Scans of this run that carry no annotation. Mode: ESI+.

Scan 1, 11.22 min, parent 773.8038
```
243.2083=15%
493.5401=21%
494.5397=10%
495.5518=100%
496.5594=19%
497.5602=9%
519.5608=43%
520.5589=20%
521.5748=17%
611.7801=11%
770.9822=13%
771.1171=12%
771.9012=40%
772.0072=13%
```

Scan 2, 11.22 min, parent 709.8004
```
133.1754=51%
149.1722=42%
159.2001=38%
171.1472=100%
484.6933=38%
496.5302=37%
525.6810=39%
569.7281=43%
594.6855=37%
603.8504=36%
621.7352=40%
706.7388=37%
706.8980=72%
707.8733=85%
```

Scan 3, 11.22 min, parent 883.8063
```
420.4496=3%
447.5334=4%
469.5233=13%
470.5169=6%
519.5634=6%
520.5623=4%
747.8918=100%
748.8940=66%
749.8965=11%
880.0550=3%
880.1963=3%
881.0635=6%
882.0355=3%
882.1424=3%
```

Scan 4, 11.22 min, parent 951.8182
```
227.0666=9%
299.2320=10%
471.5286=8%
510.5421=6%
517.5352=12%
747.8882=100%
748.8936=28%
749.8956=12%
769.8801=20%
770.8911=9%
815.9171=9%
837.8966=7%
905.9294=27%
906.9369=15%
```

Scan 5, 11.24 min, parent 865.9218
```
199.1994=63%
253.2075=55%
274.3081=54%
567.6582=52%
639.7647=55%
696.5772=56%
797.9412=64%
799.9456=52%
800.9717=69%
801.9860=100%
862.0170=52%
862.4937=61%
864.0663=71%
864.1424=85%
```

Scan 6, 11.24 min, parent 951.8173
```
159.0436=8%
299.2256=12%
469.5226=16%
470.5217=7%
510.5396=7%
747.8920=100%
748.8961=52%
749.8909=14%
769.8870=17%
770.8829=9%
905.9260=27%
906.9285=23%
948.9491=7%
950.1462=12%
```

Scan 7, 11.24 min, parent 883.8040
```
282.2098=3%
469.5204=8%
470.5246=4%
519.5596=7%
520.5638=4%
591.5792=5%
609.5823=4%
747.8922=100%
748.8948=42%
749.8966=15%
750.8967=3%
880.0352=3%
881.0776=3%
882.0399=8%
```

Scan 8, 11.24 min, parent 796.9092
```
71.9705=33%
235.2902=36%
319.3909=39%
331.3929=39%
469.5163=32%
496.5504=36%
497.5624=46%
520.5618=47%
618.8646=30%
702.8952=31%
762.6504=40%
793.9563=78%
794.0617=31%
794.9532=100%
```

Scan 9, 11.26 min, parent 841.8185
```
259.2175=5%
474.5660=5%
494.5429=10%
495.5508=8%
519.5587=6%
521.5770=8%
773.9182=100%
774.9188=40%
775.9262=11%
776.9349=8%
782.0359=5%
795.9020=6%
839.9960=14%
840.1055=7%
```

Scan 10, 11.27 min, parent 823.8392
```
201.1900=11%
227.0706=10%
371.4026=10%
501.6555=14%
519.5614=25%
545.5903=13%
546.6110=10%
594.7371=12%
686.7713=11%
700.8361=10%
757.9304=11%
819.9921=9%
821.5404=10%
822.0029=100%
```

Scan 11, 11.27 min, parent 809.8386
```
289.2948=7%
325.4047=6%
335.3875=9%
469.5135=13%
497.5655=30%
499.5774=5%
519.5696=12%
579.6561=5%
737.9252=5%
747.8906=100%
747.9874=6%
748.8847=8%
806.9666=6%
807.9626=12%
```

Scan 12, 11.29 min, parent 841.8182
```
323.3622=5%
495.5493=17%
496.5582=4%
497.5482=3%
519.5641=8%
520.5663=2%
773.9198=100%
774.9225=44%
775.9229=13%
776.9325=8%
795.9141=6%
797.9124=3%
839.9551=4%
839.9987=3%
```

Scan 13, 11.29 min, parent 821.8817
```
157.1819=35%
369.3419=34%
519.5618=100%
520.6400=35%
521.5743=50%
545.6017=40%
663.9000=40%
739.0613=35%
749.9104=42%
750.9090=65%
757.9431=55%
818.9758=76%
819.8632=38%
819.9771=65%
```

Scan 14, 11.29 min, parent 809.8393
```
167.1931=6%
168.2190=7%
183.1556=6%
185.1369=8%
469.5235=11%
497.5690=27%
498.5679=8%
519.5552=10%
551.2930=7%
553.5764=7%
747.8895=100%
806.0375=7%
806.9611=8%
807.9739=21%
```

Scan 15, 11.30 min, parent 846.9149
```
182.1925=14%
361.4247=15%
363.4177=15%
495.5421=17%
520.5732=14%
549.6772=14%
602.7634=14%
774.9253=79%
775.9236=100%
777.9109=20%
800.9456=14%
843.3218=14%
844.1108=14%
845.0382=16%
```

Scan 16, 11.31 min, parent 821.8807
```
213.2513=50%
252.3022=46%
447.5381=50%
518.5670=47%
519.5573=50%
520.5651=50%
521.5868=59%
543.5757=60%
545.4348=47%
749.8999=52%
750.9077=47%
754.5417=59%
757.9438=100%
819.8326=59%
```

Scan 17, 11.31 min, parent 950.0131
```
469.5223=24%
470.5298=14%
560.5706=13%
747.8898=100%
748.8894=57%
749.8979=16%
751.8705=19%
769.8901=21%
809.9514=12%
862.0159=39%
863.0184=28%
905.9315=40%
906.9380=22%
948.1306=14%
```

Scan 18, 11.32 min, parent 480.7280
```
122.0987=70%
173.8020=59%
253.2674=66%
436.4523=59%
438.7395=56%
441.5246=100%
472.2108=55%
```

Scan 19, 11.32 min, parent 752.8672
```
244.2146=3%
469.5157=3%
470.5264=17%
471.5268=8%
472.5379=3%
498.5821=3%
520.5668=7%
521.5724=4%
522.5751=5%
590.7930=4%
709.7574=9%
748.8964=37%
749.8976=100%
750.9044=30%
```

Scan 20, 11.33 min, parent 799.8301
```
101.0799=15%
145.1255=15%
497.5728=17%
519.5618=73%
520.5718=15%
521.5801=100%
522.5784=66%
523.5778=18%
573.7441=16%
735.8781=51%
737.8691=15%
797.0178=18%
797.9242=33%
798.0283=32%
```

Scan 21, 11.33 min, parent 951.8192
```
359.4037=9%
469.5190=15%
519.5609=16%
522.6273=9%
723.8274=8%
747.8887=100%
748.8948=40%
750.9143=8%
751.8970=8%
769.8859=10%
863.0126=11%
905.9329=16%
906.9196=13%
950.1591=16%
```

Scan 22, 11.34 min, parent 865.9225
```
227.0743=8%
267.2663=9%
275.3407=8%
494.8191=8%
499.5900=10%
519.5624=17%
520.5590=10%
549.7761=8%
735.8941=10%
773.9929=8%
799.9470=100%
800.0795=9%
800.9516=44%
801.9553=11%
```

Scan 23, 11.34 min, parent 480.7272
```
99.0352=95%
267.2891=93%
355.8617=80%
441.5224=80%
478.7472=82%
478.7963=100%
```

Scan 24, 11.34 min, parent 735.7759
```
117.1142=44%
159.0417=42%
167.1805=44%
189.1901=42%
363.1148=44%
431.1493=45%
456.4967=56%
469.5202=100%
470.5188=60%
494.8263=83%
507.5543=66%
537.2616=47%
651.8683=41%
733.8948=81%
```

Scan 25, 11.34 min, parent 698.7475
```
227.0684=62%
421.4372=67%
431.1435=100%
491.7512=58%
493.3635=71%
529.6168=67%
567.1913=82%
579.6423=89%
619.3198=73%
633.7675=94%
641.8856=65%
668.2930=56%
696.7755=58%
696.8819=95%
```

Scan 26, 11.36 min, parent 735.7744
```
151.1503=24%
227.0674=23%
241.1889=24%
251.2039=25%
363.4456=23%
366.4075=26%
431.1330=27%
455.4976=25%
469.5226=100%
470.5258=31%
471.5342=37%
573.7544=23%
698.8863=29%
733.8873=50%
```

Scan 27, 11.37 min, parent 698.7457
```
119.1458=51%
136.1480=70%
227.0685=96%
305.7042=55%
494.8201=49%
499.1520=77%
653.8378=48%
682.9236=65%
684.9808=75%
695.3286=51%
695.7905=100%
695.8566=90%
695.8903=100%
696.8903=84%
```

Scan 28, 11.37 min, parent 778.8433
```
495.5491=20%
496.5610=15%
497.5696=16%
498.5574=14%
615.8128=34%
616.8170=25%
742.9327=14%
759.9353=14%
760.9452=19%
761.9403=14%
774.9246=38%
775.9269=100%
776.9300=41%
777.0631=14%
```

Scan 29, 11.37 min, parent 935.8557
```
228.0082=3%
406.1064=3%
519.5588=8%
521.5784=11%
522.5792=5%
561.5848=4%
567.2134=3%
797.6846=4%
799.9512=100%
800.9523=48%
801.9555=14%
802.9498=3%
889.9664=3%
934.1411=3%
```

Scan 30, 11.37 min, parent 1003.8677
```
159.0478=13%
227.0697=12%
559.5782=13%
560.5676=11%
561.5945=12%
799.9510=100%
800.9552=46%
801.9601=15%
802.9578=15%
823.9300=12%
957.9949=20%
958.9851=12%
1002.1897=12%
1002.3006=11%
```

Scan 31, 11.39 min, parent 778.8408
```
147.1893=18%
243.2859=18%
303.3108=17%
407.4854=19%
495.5459=21%
497.5715=30%
578.6465=19%
615.8122=50%
616.8275=26%
774.9213=68%
775.9272=100%
776.2725=20%
776.9290=62%
776.9777=26%
```

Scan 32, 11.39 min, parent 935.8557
```
181.2217=4%
278.2882=4%
519.5646=5%
520.5797=9%
521.5810=10%
522.5880=5%
523.5906=4%
749.6631=4%
799.9517=100%
800.9518=39%
801.9592=18%
802.9640=7%
902.6181=4%
934.1564=11%
```

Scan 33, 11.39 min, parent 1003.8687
```
227.0703=26%
521.5751=14%
522.5789=10%
799.9478=100%
800.9572=55%
801.9573=16%
821.9434=15%
957.9875=29%
958.9859=17%
1001.1118=12%
1001.1725=13%
1001.2339=11%
1002.1937=10%
1002.2488=13%
```

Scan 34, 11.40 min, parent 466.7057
```
171.1596=64%
179.2151=49%
227.0682=54%
244.0626=51%
257.2299=44%
270.2587=73%
329.2876=56%
421.1108=45%
464.4762=49%
464.7567=100%
```

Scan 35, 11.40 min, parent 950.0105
```
667.7525=17%
747.8923=100%
748.8948=44%
749.9012=18%
770.8975=16%
799.9498=16%
821.9712=19%
822.9722=25%
823.9587=23%
862.0216=19%
863.0135=19%
905.9340=20%
906.9216=21%
948.1594=19%
```

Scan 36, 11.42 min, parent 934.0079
```
163.1442=9%
227.0673=9%
521.5784=18%
530.5930=11%
579.5178=11%
600.7333=10%
635.2065=10%
662.7374=10%
799.9489=100%
800.9542=94%
801.9574=13%
932.0002=11%
932.1361=20%
934.0090=14%
```

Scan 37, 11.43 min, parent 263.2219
```
135.1305=15%
190.8725=14%
218.1983=11%
219.9600=11%
222.8713=20%
261.2654=100%
```

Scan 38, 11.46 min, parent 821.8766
```
159.0470=59%
227.0640=69%
233.0245=52%
290.2886=53%
326.3797=52%
547.5981=54%
593.6708=63%
640.1937=55%
699.8442=74%
749.9095=78%
786.4534=57%
819.8665=75%
819.9882=100%
821.8745=53%
```

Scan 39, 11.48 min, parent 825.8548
```
139.1581=18%
159.0420=19%
184.2245=18%
227.0655=28%
379.4020=21%
519.5587=72%
520.5678=25%
547.6047=100%
548.6098=42%
557.6595=19%
566.5499=23%
822.0058=25%
823.0090=58%
823.9787=30%
```

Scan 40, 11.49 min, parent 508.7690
```
159.0420=89%
227.1134=100%
241.7704=75%
249.2361=84%
317.8246=86%
318.3322=93%
371.3678=84%
373.3858=71%
392.0000=66%
413.4878=75%
464.7720=71%
477.6644=80%
505.2301=77%
506.6717=68%
```

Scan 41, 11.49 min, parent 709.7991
```
159.0490=79%
171.1540=72%
183.1608=74%
272.2750=62%
337.1209=58%
363.1028=61%
379.0919=60%
415.4977=56%
494.8318=97%
652.9931=56%
663.7817=71%
663.8476=67%
706.8493=86%
707.8497=100%
```

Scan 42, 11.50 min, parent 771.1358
```
227.0669=44%
243.2103=27%
363.1132=25%
431.1483=17%
469.5224=37%
495.5499=100%
497.5642=84%
498.5708=21%
499.1589=30%
517.5464=47%
518.5461=37%
519.5647=43%
545.5935=17%
546.5937=19%
```

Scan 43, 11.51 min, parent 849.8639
```
185.1415=6%
199.2482=5%
205.2168=5%
247.2574=6%
339.3869=6%
491.5007=6%
545.5941=100%
546.5958=44%
687.8478=8%
711.4709=5%
806.9871=6%
816.0420=5%
836.0750=7%
836.1786=5%
```

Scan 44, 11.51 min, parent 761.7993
```
107.1416=22%
249.2550=20%
315.3881=20%
469.5199=93%
470.5328=29%
479.5499=21%
483.5467=30%
484.5422=26%
533.5848=58%
697.8384=46%
757.9375=23%
758.9438=100%
759.9449=39%
760.0020=49%
```

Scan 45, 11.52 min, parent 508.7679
```
159.0471=80%
285.2242=62%
301.3178=66%
331.1652=69%
348.3519=86%
348.8684=100%
372.3905=69%
409.4303=58%
414.9948=69%
439.3723=70%
505.4718=56%
506.5643=61%
506.7867=61%
506.8402=94%
```

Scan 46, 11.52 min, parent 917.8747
```
227.0668=22%
519.5707=13%
545.5964=12%
625.5446=13%
642.5577=15%
643.5632=17%
747.8897=15%
748.8966=13%
849.9919=100%
850.9994=39%
852.0010=25%
852.9895=14%
871.9792=13%
916.0934=12%
```

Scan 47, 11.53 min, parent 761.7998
```
227.0668=18%
469.5219=78%
483.5447=100%
484.5485=28%
519.5610=37%
520.5585=18%
533.5960=19%
697.8477=71%
698.8654=22%
757.8679=28%
757.9406=54%
758.9423=51%
759.9404=34%
760.0121=37%
```

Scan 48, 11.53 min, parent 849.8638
```
127.1068=10%
133.1690=9%
147.1938=10%
184.1545=9%
263.3186=8%
402.4254=13%
438.7538=9%
545.5931=100%
546.5997=21%
547.5981=15%
586.7532=8%
812.9641=8%
847.0260=11%
847.9084=11%
```

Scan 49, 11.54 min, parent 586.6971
```
311.7230=66%
333.3678=72%
333.7713=80%
347.3648=72%
405.1208=67%
420.6790=67%
495.5692=74%
520.5244=69%
544.8254=66%
583.7225=67%
584.1863=84%
584.6674=69%
584.7699=100%
585.1899=72%
```

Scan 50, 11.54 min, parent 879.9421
```
199.2028=10%
227.0683=11%
242.9668=11%
265.2730=11%
270.2397=13%
283.2917=11%
449.5085=13%
541.1827=11%
637.7795=11%
671.8038=11%
747.8897=100%
748.8931=50%
749.9138=10%
876.1404=14%
```

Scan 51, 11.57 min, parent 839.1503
```
159.0468=12%
227.0688=44%
363.1170=13%
431.1369=18%
497.5675=14%
567.1876=18%
635.2013=13%
703.2268=26%
773.9211=100%
774.9278=36%
775.9319=17%
795.9067=11%
836.0284=51%
837.0353=19%
```

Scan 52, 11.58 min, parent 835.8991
```
159.0469=22%
227.0693=100%
299.2413=17%
468.7839=16%
469.5196=17%
495.8322=17%
567.1769=20%
635.2187=39%
697.8498=32%
698.8491=44%
703.2228=17%
771.2461=20%
773.9299=67%
833.0702=21%
```

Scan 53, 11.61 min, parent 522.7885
```
155.1283=32%
185.9903=30%
252.2589=31%
253.0119=35%
253.2779=39%
298.2167=34%
450.7331=35%
459.1514=31%
481.7366=34%
518.0933=31%
520.1294=36%
520.6152=43%
520.8133=100%
520.8519=72%
```

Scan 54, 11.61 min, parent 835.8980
```
221.2372=21%
227.0694=100%
289.2523=27%
334.7174=26%
431.1431=27%
499.1535=25%
567.1860=57%
697.8400=34%
698.8500=25%
703.2239=52%
771.2265=25%
773.9158=38%
832.9941=22%
834.0767=22%
```

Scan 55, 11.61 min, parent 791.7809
```
227.0688=4%
469.5235=9%
470.5300=5%
495.5553=4%
496.5581=3%
497.5563=4%
723.8783=100%
724.8821=43%
725.8870=18%
726.8903=4%
745.8647=6%
787.9523=7%
788.9444=10%
789.9156=5%
```

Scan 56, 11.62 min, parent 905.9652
```
159.0460=25%
227.0678=100%
363.1077=34%
377.4549=19%
494.8294=19%
499.1691=21%
567.1877=19%
635.2115=32%
703.2317=19%
771.2366=28%
773.9251=31%
774.9340=30%
903.0897=24%
904.1547=18%
```

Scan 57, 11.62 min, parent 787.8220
```
469.5209=16%
470.5164=9%
495.5485=12%
496.5475=4%
509.5759=11%
510.5758=9%
519.5574=10%
562.6489=4%
717.8569=6%
723.8796=100%
724.8799=52%
725.8803=7%
745.8725=5%
785.9474=6%
```

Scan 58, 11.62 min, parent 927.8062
```
227.0689=27%
469.5201=31%
723.8812=100%
724.8853=63%
725.8831=20%
726.8846=14%
745.8688=20%
789.9368=20%
881.9053=25%
924.1357=18%
925.0952=14%
925.1823=15%
926.0180=14%
926.0973=18%
```

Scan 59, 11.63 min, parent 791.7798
```
227.0695=3%
259.2159=3%
299.2175=5%
469.5170=11%
495.5519=5%
496.5565=3%
512.5575=3%
723.8760=100%
724.8815=31%
724.9464=4%
725.8787=8%
726.8883=3%
788.9520=10%
789.9245=15%
```

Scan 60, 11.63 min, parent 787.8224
```
227.0703=6%
245.1918=4%
469.5182=11%
495.5524=8%
509.5674=6%
511.5522=11%
516.1877=4%
519.5596=6%
723.8761=100%
724.8792=27%
725.8845=6%
745.8636=12%
785.9166=4%
785.9857=8%
```

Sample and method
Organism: Cyanobacteria
Instrument: maXis
Study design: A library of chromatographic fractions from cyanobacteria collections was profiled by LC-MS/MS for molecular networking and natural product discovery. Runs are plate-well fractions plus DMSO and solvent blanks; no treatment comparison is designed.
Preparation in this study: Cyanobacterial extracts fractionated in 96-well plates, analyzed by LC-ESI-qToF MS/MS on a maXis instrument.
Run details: method: LC-ESI-qToF MS/MS, maXis
Study: Cyanobacteria
